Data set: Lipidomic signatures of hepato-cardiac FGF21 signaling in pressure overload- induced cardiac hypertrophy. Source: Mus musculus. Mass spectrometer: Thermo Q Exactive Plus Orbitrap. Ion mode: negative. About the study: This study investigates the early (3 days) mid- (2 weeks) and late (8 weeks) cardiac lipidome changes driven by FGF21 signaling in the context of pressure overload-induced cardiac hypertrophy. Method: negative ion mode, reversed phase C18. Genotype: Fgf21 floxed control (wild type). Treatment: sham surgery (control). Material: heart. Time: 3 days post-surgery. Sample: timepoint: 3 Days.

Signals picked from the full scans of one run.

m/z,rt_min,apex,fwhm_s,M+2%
220.8868,0.09,1.1e5,2,-
222.8838,0.09,7.4e4,2,-
277.8747,0.51,2.9e5,2,-
221.8291,0.51,1.6e5,2,-
171.0651,0.58,2.2e5,7,-
454.9269,0.58,1.0e5,7,-
201.1123,0.58,1.0e5,12,-
185.0808,0.58,7.6e4,10,-
181.0859,0.58,7.4e4,10,-
173.0444,0.58,7.2e4,7,-
187.0965,0.61,2.9e5,7,-
271.0615,0.61,2.7e5,6,-
203.9452,0.61,2.3e5,6,-
388.9374,0.61,2.3e5,7,-
243.9678,0.61,2.0e5,6,-
276.9540,0.61,1.5e5,6,-
256.9109,0.61,1.0e5,7,-
175.9676,0.61,8.4e4,9,-
242.9056,0.65,2.3e5,8,-
242.1759,0.65,1.8e5,7,-
206.9718,0.65,1.8e5,18,-
262.9099,0.65,1.4e5,9,-
201.9566,0.65,1.3e5,10,-
500.9201,0.65,1.3e5,6,-
178.9767,0.65,1.2e5,15,-
228.8533,0.65,1.1e5,6,-
216.8531,0.65,9.2e4,18,-
309.9052,0.65,9.1e4,12,-
187.0816,0.65,8.6e4,7,-
174.0300,0.65,7.4e4,8,-
287.9038,0.68,2.9e5,37,-
173.9250,0.68,2.4e5,31,-
165.9778,0.68,2.4e5,6,-
156.8936,0.68,2.3e5,13,-
297.8785,0.68,1.9e5,15,-
158.8920,0.68,1.4e5,11,-
204.9395,0.68,1.3e5,26,-
164.8942,0.68,1.3e5,15,-
161.8928,0.68,1.3e5,18,-
421.8855,0.68,1.2e5,20,-
